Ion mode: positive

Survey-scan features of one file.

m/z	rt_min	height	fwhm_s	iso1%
650.659	16.15	5.8e1	4	-
560.524	16.15	4.7e1	26	-
551.538	16.15	4.2e1	7	-
645.623	16.15	3.9e1	6	-
380.345	16.15	2.6e1	3	-
719.721	16.15	2.2e1	6	-
136.028	16.15	1.8e1	5	-
115.966	16.15	1.7e1	4	-
697.661	16.15	1.6e1	4	-
706.713	16.16	3.6e1	8	-
587.533	16.16	3.5e1	5	-
649.642	16.16	3.5e1	5	-
512.526	16.16	3.5e1	3	-
141.988	16.16	3.3e1	6	-
494.478	16.16	2.9e1	13	-
504.462	16.16	1.9e1	7	-
618.606	16.17	8.0e1	24	-
550.543	16.17	7.3e1	21	-
540.556	16.17	5.5e1	9	-
593.585	16.17	5.1e1	4	-
574.537	16.17	4.6e1	16	-
726.686	16.17	2.6e1	4	-
100.013	16.17	1.6e1	3	-
618.596	16.18	8.1e1	7	-
664.683	16.18	5.7e1	20	-
643.601	16.18	3.0e1	5	-
561.526	16.18	2.9e1	4	-
559.485	16.18	1.7e1	4	-
524.525	16.19	6.8e1	17	-
548.532	16.19	5.1e1	6	-
480.449	16.19	2.3e1	4	-
712.659	16.19	2.2e1	4	-
483.457	16.19	2.1e1	4	-
616.586	16.19	6.3e1	9	-
672.646	16.19	5.3e1	2	-
406.341	16.19	5.0e1	5	-
547.498	16.19	3.1e1	4	-
358.313	16.19	2.8e1	4	-
507.469	16.19	2.4e1	5	-
695.621	16.19	2.2e1	5	-
513.542	16.19	1.7e1	5	-
522.512	16.20	4.7e1	5	-
311.320	16.20	4.7e1	6	-
690.706	16.20	4.4e1	4	-
702.688	16.20	3.6e1	6	-
551.545	16.20	3.4e1	3	-
401.295	16.20	3.2e1	6	-
627.581	16.20	2.6e1	4	-
240.237	16.20	2.4e1	3	-
198.188	16.20	2.3e1	3	-
487.373	16.20	2.1e1	4	-
105.959	16.20	1.6e1	8	-
146.986	16.21	3.8e1	11	-
714.678	16.21	2.9e1	4	-
498.517	16.21	2.4e1	7	-
149.027	16.21	1.6e1	5	-
588.558	16.22	6.8e1	6	-
660.655	16.22	6.4e1	13	-
602.569	16.22	6.0e1	17	-
610.631	16.22	5.6e1	8	-
591.570	16.22	5.1e1	11	-
567.569	16.22	5.0e1	17	-
510.512	16.22	3.5e1	6	-
413.283	16.22	3.2e1	7	-
520.506	16.22	3.1e1	4	-
641.582	16.22	2.3e1	8	-
454.401	16.22	1.8e1	3	-
658.634	16.23	5.3e1	34	-
607.600	16.23	4.9e1	4	-
665.681	16.23	3.2e1	5	-
670.634	16.23	3.2e1	5	-
313.244	16.23	2.5e1	3	-
284.308	16.23	2.0e1	4	-
500.517	16.23	1.6e1	6	-
663.671	16.24	3.9e1	11	-
575.546	16.24	3.3e1	5	-
102.133	16.24	2.1e1	2	-
554.572	16.24	7.0e1	17	48
676.681	16.24	5.5e1	16	-
605.583	16.24	5.0e1	5	-
651.656	16.24	3.8e1	8	-
569.588	16.24	3.5e1	8	-
615.561	16.24	3.3e1	6	-
494.467	16.24	2.4e1	5	-
538.543	16.25	6.1e1	7	-
638.659	16.25	5.1e1	5	-
565.557	16.25	4.8e1	15	-
603.574	16.25	3.5e1	4	-
103.961	16.25	3.3e1	12	-
513.427	16.25	1.7e1	2	-
590.568	16.26	7.1e1	9	-
536.523	16.26	5.7e1	6	-
548.522	16.26	5.5e1	4	-
623.628	16.26	4.5e1	9	-
656.613	16.26	4.3e1	3	-
686.661	16.26	4.1e1	6	-
672.634	16.26	4.0e1	7	-
512.529	16.26	3.5e1	9	-
685.650	16.26	2.6e1	5	-
635.644	16.27	4.7e1	12	-
523.510	16.27	2.8e1	3	-
443.335	16.27	2.3e1	6	-
564.554	16.28	7.4e1	45	-
652.670	16.28	5.0e1	3	-
498.505	16.28	3.3e1	10	-
552.559	16.29	7.7e1	11	-
660.640	16.29	5.5e1	11	-
143.964	16.29	4.3e1	17	-
642.601	16.29	3.8e1	9	-
742.722	16.29	1.9e1	7	-
415.318	16.29	1.7e1	4	-
623.645	16.30	5.5e1	14	-
688.673	16.30	4.8e1	16	47
575.538	16.30	4.0e1	10	-
102.094	16.30	1.9e1	3	-
646.634	16.30	7.3e1	31	-
337.331	16.30	5.0e1	5	-
629.586	16.30	4.1e1	11	-
508.495	16.30	3.5e1	4	-
547.506	16.30	3.1e1	6	-
136.025	16.30	2.0e1	13	-
733.570	16.30	1.5e1	3	-
620.615	16.31	8.0e1	26	-
582.599	16.31	7.2e1	17	-
624.647	16.31	6.5e1	6	-
678.693	16.31	4.5e1	15	-
553.561	16.31	4.1e1	4	-
666.696	16.31	3.5e1	3	-
583.611	16.31	3.4e1	6	-
589.562	16.31	3.4e1	9	-
670.625	16.31	3.1e1	9	-
511.505	16.31	2.7e1	12	-
518.467	16.31	2.6e1	4	-
716.719	16.31	2.5e1	4	-
622.630	16.32	7.8e1	25	-
581.587	16.32	5.5e1	11	-
319.310	16.32	4.2e1	4	-
182.970	16.32	2.7e1	6	-
509.490	16.32	2.5e1	5	-
527.550	16.32	2.0e1	4	-
605.580	16.33	5.1e1	2	-
506.480	16.33	2.8e1	6	-
593.591	16.34	5.3e1	8	-
536.531	16.34	4.4e1	6	-
603.572	16.34	3.7e1	4	-
563.544	16.34	3.7e1	9	-
651.667	16.34	3.2e1	5	-
669.612	16.34	2.3e1	6	-
507.459	16.34	2.2e1	4	-
695.663	16.34	2.2e1	4	-
590.577	16.35	7.3e1	6	-
636.646	16.35	6.9e1	20	-
621.618	16.35	5.9e1	13	-
538.542	16.35	5.5e1	3	-
680.707	16.35	4.1e1	11	-
686.659	16.35	3.9e1	6	-
139.991	16.35	3.7e1	13	-
401.297	16.35	3.2e1	7	-
399.314	16.35	3.0e1	3	-
714.690	16.35	2.6e1	6	-
217.110	16.35	2.3e1	8	-
652.560	16.35	2.1e1	4	-
624.641	16.35	6.3e1	7	-
704.699	16.35	4.1e1	3	-
645.605	16.35	3.8e1	6	-
720.718	16.35	2.5e1	3	-
495.481	16.35	1.8e1	4	-
514.543	16.35	1.8e1	4	-
632.615	16.36	7.2e1	13	-
553.547	16.36	3.2e1	4	-
473.356	16.36	2.5e1	4	-
243.890	16.36	2.4e1	6	-
657.618	16.36	2.2e1	5	-
480.463	16.36	2.1e1	4	-
427.383	16.36	2.0e1	4	-
541.545	16.36	1.8e1	4	-
630.597	16.37	5.6e1	10	-
609.616	16.37	5.4e1	3	-
644.615	16.37	5.2e1	5	-
526.536	16.37	4.8e1	16	-
508.481	16.37	4.1e1	5	-
521.488	16.37	2.7e1	9	-
650.664	16.38	7.6e1	12	-
567.571	16.38	4.9e1	15	-
661.666	16.38	3.0e1	4	-
663.462	16.38	2.5e1	7	-
545.493	16.38	2.3e1	6	-
722.763	16.38	1.6e1	6	-
633.616	16.39	4.7e1	8	-
512.527	16.39	3.9e1	9	-
607.605	16.40	6.0e1	13	-
674.654	16.40	5.7e1	5	-
638.659	16.40	5.0e1	10	-
652.672	16.40	4.9e1	4	-
536.522	16.40	4.8e1	6	-
492.464	16.40	2.2e1	6	-
525.527	16.41	3.3e1	9	-
535.504	16.41	3.2e1	26	-
528.434	16.41	2.2e1	4	-
415.315	16.41	1.6e1	4	-
